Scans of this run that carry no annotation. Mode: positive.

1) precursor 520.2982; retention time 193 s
SMALL (below 25%): 393.207	520.302	481.270	349.180	194.106	313.178	482.282. LARGE (above 25% of base peak): 89.059	133.085	177.111.

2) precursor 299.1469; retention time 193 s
SMALL (below 25%): 281.173	97.067	147.049	281.081	151.113	173.120	123.048	177.136	297.189. LARGE (above 25% of base peak): 299.148.

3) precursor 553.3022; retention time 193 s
SMALL (below 25%): 550.798	550.294	551.299	542.310	542.812	89.060	133.085	528.280	543.315. LARGE (above 25% of base peak): 553.302.

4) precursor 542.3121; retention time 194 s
SMALL (below 25%): 481.256	225.120	525.288	87.041	144.075. LARGE (above 25% of base peak): 89.059	133.085	177.114	542.307	449.237.

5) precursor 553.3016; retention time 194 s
SMALL (below 25%): 550.292	550.795	551.297	542.308	542.809	133.087	89.061	481.256	379.724. LARGE (above 25% of base peak): 553.303.

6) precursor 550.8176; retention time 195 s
SMALL (below 25%): 216.125	542.808	335.192	543.312	437.237. LARGE (above 25% of base peak): 89.059	133.085	542.310	550.817	549.296.

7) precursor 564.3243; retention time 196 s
SMALL (below 25%): 393.207	481.272	225.124	564.327	525.286	526.295	87.048. LARGE (above 25% of base peak): 89.059	133.085	177.113.

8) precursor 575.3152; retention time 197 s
SMALL (below 25%): 572.304	564.329	564.822	572.814	133.085	573.304	573.339	565.329	177.111. LARGE (above 25% of base peak): 575.314.

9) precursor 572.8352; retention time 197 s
SMALL (below 25%): 493.263	564.861	407.008	372.092. LARGE (above 25% of base peak): 133.083	177.117	89.059	309.169	564.817	564.317.

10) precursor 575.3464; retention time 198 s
SMALL (below 25%): 145.084	493.240	249.150	354.247. LARGE (above 25% of base peak): 572.304	133.086	89.058	177.112	221.140	214.131.

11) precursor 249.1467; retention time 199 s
SMALL (below 25%): 145.053	147.040	189.096	221.073	233.153	233.190	243.125	121.064	197.136. LARGE (above 25% of base peak): 249.146.

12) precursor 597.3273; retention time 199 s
SMALL (below 25%): 594.318	595.325	594.834	586.338	595.237	89.056	164.039	581.328	586.848. LARGE (above 25% of base peak): 597.326.

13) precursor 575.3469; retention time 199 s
SMALL (below 25%): 515.309	531.811	311.195	415.244. LARGE (above 25% of base peak): 89.058	133.085	177.112	327.204	221.137	87.044.

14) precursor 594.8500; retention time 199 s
LARGE (above 25% of base peak): 586.335	575.842	593.320	587.333	367.198	584.529	556.167	437.233	526.289	405.122.

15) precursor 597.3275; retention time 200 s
SMALL (below 25%): 595.332	89.061	586.850	594.822	133.076	207.050	127.076	595.233. LARGE (above 25% of base peak): 597.328	594.319.

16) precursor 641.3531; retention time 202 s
SMALL (below 25%): 638.849	638.353	251.079	513.110	402.216	324.150	503.218	505.105	307.122. LARGE (above 25% of base peak): 641.355.

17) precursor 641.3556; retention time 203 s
SMALL (below 25%): 638.338	638.878	630.355	639.366	151.038	413.196	582.031	637.749	630.927. LARGE (above 25% of base peak): 641.358.

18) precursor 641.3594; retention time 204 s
SMALL (below 25%): 177.108	349.185	638.848	228.113	349.079	569.140	638.660	257.957. LARGE (above 25% of base peak): 641.356	638.354.

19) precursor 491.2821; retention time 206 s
SMALL (below 25%): 332.018	416.488	435.240	272.082	308.070	369.013	83.049	248.982. LARGE (above 25% of base peak): 491.282	489.229.

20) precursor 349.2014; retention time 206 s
SMALL (below 25%): 347.208	347.184	135.089	276.164	248.093	136.967	145.029	177.054	263.125. LARGE (above 25% of base peak): 349.198.

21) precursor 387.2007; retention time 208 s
SMALL (below 25%): 385.109	161.096	316.129	339.130	364.126	260.102	301.144	385.164	196.098. LARGE (above 25% of base peak): 387.200.

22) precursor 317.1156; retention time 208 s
SMALL (below 25%): 219.016	251.092	260.096	189.126	161.016	115.041. LARGE (above 25% of base peak): 317.116	107.049	185.039	291.041.

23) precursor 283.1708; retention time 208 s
SMALL (below 25%): 147.086	133.065	223.063	237.133	265.108	189.081	189.127	241.142. LARGE (above 25% of base peak): 107.049	283.174.

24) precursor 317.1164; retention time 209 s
SMALL (below 25%): 291.043	201.004	147.085	219.020	315.170	265.096	267.093. LARGE (above 25% of base peak): 317.116	185.039	107.050.

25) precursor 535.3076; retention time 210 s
SMALL (below 25%): 533.278	231.146	183.098	248.069	484.261	448.651	140.050	291.083	488.264. LARGE (above 25% of base peak): 535.306.

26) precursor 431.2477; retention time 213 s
LARGE (above 25% of base peak): 127.074	371.222	220.081	429.190	141.081	340.156	229.073	225.074	419.153	123.080.

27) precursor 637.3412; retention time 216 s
SMALL (below 25%): 293.158	277.079	384.115	607.269	485.156	287.144	317.172	335.186	251.072. LARGE (above 25% of base peak): 637.342.

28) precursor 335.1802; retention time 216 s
SMALL (below 25%): 333.192	164.115	227.205	189.163	121.062	246.119	95.047	316.042	317.209. LARGE (above 25% of base peak): 335.184.

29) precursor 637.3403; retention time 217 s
SMALL (below 25%): 395.151	487.184	531.174	246.028	406.214	146.105	212.080	602.010	539.133. LARGE (above 25% of base peak): 637.339.

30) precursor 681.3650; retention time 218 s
SMALL (below 25%): 351.215	653.189	265.170	263.171	311.189	432.072	160.069	580.112	558.181. LARGE (above 25% of base peak): 681.362.

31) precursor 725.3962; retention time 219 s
SMALL (below 25%): 263.105	287.146	203.089	367.166	363.154	548.162	716.249	313.133	374.165. LARGE (above 25% of base peak): 725.394.

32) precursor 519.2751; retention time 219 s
SMALL (below 25%): 517.271	307.170	189.112	287.153	100.084	380.104	384.237	496.697	517.233. LARGE (above 25% of base peak): 519.281.

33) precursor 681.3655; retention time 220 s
SMALL (below 25%): 549.542	348.051	679.340	351.220	622.019	537.055	265.145	388.462	310.172. LARGE (above 25% of base peak): 681.363.

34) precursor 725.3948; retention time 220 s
SMALL (below 25%): 599.124	177.022	293.073	168.109	723.382	478.046	280.157	288.090	253.074. LARGE (above 25% of base peak): 725.389.

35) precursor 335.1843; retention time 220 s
SMALL (below 25%): 333.210	179.112	229.152	333.143	183.109	136.037	138.125	167.004	254.108. LARGE (above 25% of base peak): 335.185.

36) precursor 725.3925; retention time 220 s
SMALL (below 25%): 391.199	260.143	530.647	265.081	243.069	650.172	194.972	263.128	316.120. LARGE (above 25% of base peak): 725.394.

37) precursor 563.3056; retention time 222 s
SMALL (below 25%): 561.296	418.015	225.065	293.105	384.118	408.033	529.177	298.100	333.965. LARGE (above 25% of base peak): 563.306.

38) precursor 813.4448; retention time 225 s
SMALL (below 25%): 398.110	471.956	809.485	792.483	147.049	810.434	325.094	407.007	419.216. LARGE (above 25% of base peak): 813.447.

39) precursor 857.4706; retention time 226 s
SMALL (below 25%): 388.993	483.258	544.119	378.992	854.587	476.007	579.742	251.132	424.127. LARGE (above 25% of base peak): 857.473.

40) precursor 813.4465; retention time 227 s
SMALL (below 25%): 395.088	231.081	386.079	397.116	753.438	811.466	529.032	809.446	480.232. LARGE (above 25% of base peak): 813.446.

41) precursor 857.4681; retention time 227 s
SMALL (below 25%): 854.547	215.127	429.175	636.907	275.172	355.005	484.990	381.141	558.464. LARGE (above 25% of base peak): 857.471.

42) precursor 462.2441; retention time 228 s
SMALL (below 25%): 459.740	459.248	89.058	446.273	460.205	427.189	460.277	183.110	445.219. LARGE (above 25% of base peak): 462.245.

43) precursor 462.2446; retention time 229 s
SMALL (below 25%): 459.236	215.132	460.233	123.081	442.252	133.091	153.117	459.293	459.746. LARGE (above 25% of base peak): 462.245.

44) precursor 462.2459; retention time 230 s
SMALL (below 25%): 459.740	215.127	189.109	442.253	179.074	213.110	215.158	259.155. LARGE (above 25% of base peak): 462.246	459.239.

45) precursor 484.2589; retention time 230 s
SMALL (below 25%): 481.743	347.243	467.156	315.106	283.122	482.572	393.174	97.099	387.213. LARGE (above 25% of base peak): 484.259.

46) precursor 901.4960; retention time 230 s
SMALL (below 25%): 357.040	781.602	555.118	535.312	377.225	635.979	473.013	580.620	897.501. LARGE (above 25% of base peak): 901.498.

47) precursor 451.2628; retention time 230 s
SMALL (below 25%): 335.180	394.233	398.212	405.063	215.129	269.101	448.264. LARGE (above 25% of base peak): 449.251	449.290	393.225.

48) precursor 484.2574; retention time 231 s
SMALL (below 25%): 215.127	481.254	464.260	481.745	177.116	482.246	420.737	246.129	303.198. LARGE (above 25% of base peak): 484.257.

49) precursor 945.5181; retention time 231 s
SMALL (below 25%): 757.065	640.706	591.028	664.559	555.979	755.178	486.146	547.360	763.107. LARGE (above 25% of base peak): 945.522.

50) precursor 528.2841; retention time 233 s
SMALL (below 25%): 525.272	525.779	526.281	508.289	277.100	383.098	151.042	139.075	215.126. LARGE (above 25% of base peak): 528.284.

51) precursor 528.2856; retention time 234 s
SMALL (below 25%): 215.126	508.285	525.274	508.790	526.294	525.787	221.137	177.120	201.094. LARGE (above 25% of base peak): 528.282.

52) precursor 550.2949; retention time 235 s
SMALL (below 25%): 215.125	548.293	547.829	161.081	440.168	377.198	540.261. LARGE (above 25% of base peak): 550.295	547.283	547.784.

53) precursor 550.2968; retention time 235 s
SMALL (below 25%): 548.297	530.298	215.128	547.786	548.779	544.201	319.153	508.288. LARGE (above 25% of base peak): 550.298	547.292.

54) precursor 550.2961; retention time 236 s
SMALL (below 25%): 547.290	89.059	215.130	133.089	548.285	547.781	530.289	539.317	189.048. LARGE (above 25% of base peak): 550.297.

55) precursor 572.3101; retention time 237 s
SMALL (below 25%): 569.301	215.129	552.318	569.819	570.305	552.818	216.134	570.803	570.246. LARGE (above 25% of base peak): 572.312.

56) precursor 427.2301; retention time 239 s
SMALL (below 25%): 425.255	425.214	245.137	395.227	407.202	342.229	163.111	413.220	353.129. LARGE (above 25% of base peak): 427.234.

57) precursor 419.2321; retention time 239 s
SMALL (below 25%): 111.080	150.079. LARGE (above 25% of base peak): 227.127	401.219	213.112	245.140	383.211	231.122	402.220	97.103.

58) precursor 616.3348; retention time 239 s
SMALL (below 25%): 212.917	540.000	243.944	614.333	246.925	309.956	613.326	351.962. LARGE (above 25% of base peak): 616.337	393.970.

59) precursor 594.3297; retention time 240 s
SMALL (below 25%): 583.846	427.190	477.260	591.815	592.819	493.276. LARGE (above 25% of base peak): 594.323	592.332	215.130	591.327.

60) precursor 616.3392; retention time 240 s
SMALL (below 25%): 613.335	289.945	351.961	476.002	245.934	558.027	540.005	215.130	614.339. LARGE (above 25% of base peak): 616.336.

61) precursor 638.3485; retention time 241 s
SMALL (below 25%): 636.361	635.841	579.265	618.344	508.291	574.827	267.091	631.788. LARGE (above 25% of base peak): 638.342	635.351.

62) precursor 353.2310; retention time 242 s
SMALL (below 25%): 351.219	153.018	171.105	213.939	149.098	214.120	313.935	351.183	135.115. LARGE (above 25% of base peak): 353.229.

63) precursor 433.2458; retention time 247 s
SMALL (below 25%): 125.097	171.097	189.106	293.134	431.241	397.238	201.046. LARGE (above 25% of base peak): 245.136	227.128	415.236.

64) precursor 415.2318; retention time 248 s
SMALL (below 25%): 227.129	111.078	189.108	397.209	91.054	271.164	313.199	340.122. LARGE (above 25% of base peak): 415.235	125.094.

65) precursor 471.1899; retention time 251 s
SMALL (below 25%): 263.083	245.073	227.059	181.056	301.096	191.116	319.110	468.259	469.243. LARGE (above 25% of base peak): 471.188.

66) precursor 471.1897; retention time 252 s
SMALL (below 25%): 319.109	301.090	227.065	263.078	365.115	227.126	437.250	302.097. LARGE (above 25% of base peak): 471.188	245.072.

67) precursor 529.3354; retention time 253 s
SMALL (below 25%): 527.299	428.203	527.219	263.076	149.030	305.175	191.122	177.091	275.099. LARGE (above 25% of base peak): 529.332.

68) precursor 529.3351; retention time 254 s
SMALL (below 25%): 127.076	383.685	309.048	208.144	384.210	293.140	526.953	159.082	272.167. LARGE (above 25% of base peak): 529.339.

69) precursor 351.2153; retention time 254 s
SMALL (below 25%): 349.204	322.974	338.705	177.092	247.050	209.123	146.906	207.137	349.178. LARGE (above 25% of base peak): 351.218.

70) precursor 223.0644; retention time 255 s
SMALL (below 25%): 81.066	199.995	137.094	100.115	188.961	91.055	207.026. LARGE (above 25% of base peak): 223.066	209.017.

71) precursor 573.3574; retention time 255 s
SMALL (below 25%): 571.357	571.291	473.200	196.090	335.127	540.332	187.047	461.256	568.327. LARGE (above 25% of base peak): 573.361.

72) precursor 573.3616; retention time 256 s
SMALL (below 25%): 571.309	125.094	212.134	392.246	481.139	169.124	393.706	248.100	255.177. LARGE (above 25% of base peak): 573.359.

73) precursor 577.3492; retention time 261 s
LARGE (above 25% of base peak): 575.323	574.367	574.341	462.252	195.139	559.334	187.069	215.127	404.666	187.134.

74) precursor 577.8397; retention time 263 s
LARGE (above 25% of base peak): 575.317	577.837	576.318	574.332	559.307	193.083	371.229	574.834	281.138	438.037.

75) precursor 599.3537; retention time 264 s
SMALL (below 25%): 597.273	597.353	596.352	597.334	456.149	189.134	177.116	133.083	159.122. LARGE (above 25% of base peak): 599.346.

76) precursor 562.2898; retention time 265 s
LARGE (above 25% of base peak): 560.326	559.315	545.331	133.088	439.139	345.981	473.033	168.087	348.395	445.246.

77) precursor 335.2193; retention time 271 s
SMALL (below 25%): 333.203	333.172	317.210	207.102	167.976	302.167	101.058	147.072	293.123. LARGE (above 25% of base peak): 335.222.

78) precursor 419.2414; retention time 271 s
SMALL (below 25%): 158.051	377.192	255.105	227.131	275.944	169.055	123.044. LARGE (above 25% of base peak): 419.237	417.262	417.222.

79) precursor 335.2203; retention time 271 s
SMALL (below 25%): 333.206	166.084	279.041	304.137	333.178	194.100	303.358	260.055	232.928. LARGE (above 25% of base peak): 335.219.

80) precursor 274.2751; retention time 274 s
SMALL (below 25%): 160.041	207.129	177.067	121.103	192.087	256.257	115.079	137.019	169.005. LARGE (above 25% of base peak): 274.276.

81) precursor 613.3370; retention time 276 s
SMALL (below 25%): 97.102	141.093	189.049	287.139	404.298	455.107	209.096. LARGE (above 25% of base peak): 613.334	215.128	611.345.

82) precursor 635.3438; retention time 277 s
SMALL (below 25%): 632.347	331.215	633.827	598.350	364.204	419.189	561.536	543.177. LARGE (above 25% of base peak): 635.353	633.358.

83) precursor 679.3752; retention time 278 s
SMALL (below 25%): 659.366	677.336	677.867	383.179	251.102. LARGE (above 25% of base peak): 679.366	215.129	676.355	676.883	677.408.

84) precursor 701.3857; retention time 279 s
SMALL (below 25%): 643.974	644.022	698.370	699.312	524.174	681.889	699.416	539.800. LARGE (above 25% of base peak): 701.388	698.884.

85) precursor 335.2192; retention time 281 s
SMALL (below 25%): 333.171	333.199	137.097	247.087	305.161	245.060	332.848	248.959	291.152. LARGE (above 25% of base peak): 335.221.

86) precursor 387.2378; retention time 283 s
SMALL (below 25%): 378.144	209.045	144.960	224.982	357.090	385.256	244.132	315.174	189.031. LARGE (above 25% of base peak): 387.237.

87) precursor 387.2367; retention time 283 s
SMALL (below 25%): 284.085	230.030	255.024	307.183	249.100	285.105	287.087	307.131	291.089. LARGE (above 25% of base peak): 387.236.

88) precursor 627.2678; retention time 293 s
SMALL (below 25%): 209.078	171.137	563.252	625.033	625.345	267.196	263.084	231.058. LARGE (above 25% of base peak): 624.028	627.274.

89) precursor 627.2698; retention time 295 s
SMALL (below 25%): 625.280	477.987	625.316	245.069	227.128	231.058	333.977	213.114. LARGE (above 25% of base peak): 624.036	627.275.

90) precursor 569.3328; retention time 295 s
SMALL (below 25%): 567.353	133.098	281.191	567.320	185.097	273.202	566.367	125.097	504.204. LARGE (above 25% of base peak): 569.338.

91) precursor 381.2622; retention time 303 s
SMALL (below 25%): 171.063	173.077	379.209	165.126	363.225	247.083	362.119	263.121	214.957. LARGE (above 25% of base peak): 381.262.

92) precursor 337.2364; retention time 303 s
SMALL (below 25%): 335.217	99.985	176.102	207.011	303.204	163.078	182.003	301.121	318.196. LARGE (above 25% of base peak): 337.233.

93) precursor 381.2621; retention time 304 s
SMALL (below 25%): 379.245	81.072	245.072	173.079	371.153	285.088	193.149	275.133	89.060. LARGE (above 25% of base peak): 381.257.

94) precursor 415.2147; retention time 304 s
SMALL (below 25%): 413.285	129.056	125.101	150.059	413.237	396.087. LARGE (above 25% of base peak): 119.086	120.089	281.138	135.081.

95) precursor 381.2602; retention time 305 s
SMALL (below 25%): 171.067	293.154	88.076	145.048	334.174	125.095	183.054	340.692	134.077. LARGE (above 25% of base peak): 381.264.

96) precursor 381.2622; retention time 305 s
SMALL (below 25%): 245.063	333.128	319.153	193.162	371.187	171.020	213.082	338.912. LARGE (above 25% of base peak): 381.260	171.064.

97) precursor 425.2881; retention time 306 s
SMALL (below 25%): 215.089	423.251	323.098	326.099	344.955	302.180	403.140	389.713	255.224. LARGE (above 25% of base peak): 425.287.

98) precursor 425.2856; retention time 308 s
SMALL (below 25%): 215.092	329.059	307.184	143.105	227.056	423.223	181.166	176.072	391.079. LARGE (above 25% of base peak): 425.288.

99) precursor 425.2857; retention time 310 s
SMALL (below 25%): 159.047	205.164	295.118	125.096	221.119	237.173	306.862	151.112	330.153. LARGE (above 25% of base peak): 425.288.

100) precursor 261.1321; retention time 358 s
SMALL (below 25%): 84.959	95.085	169.035	198.046	177.107	151.114	236.039	171.015	231.068. LARGE (above 25% of base peak): 261.130.
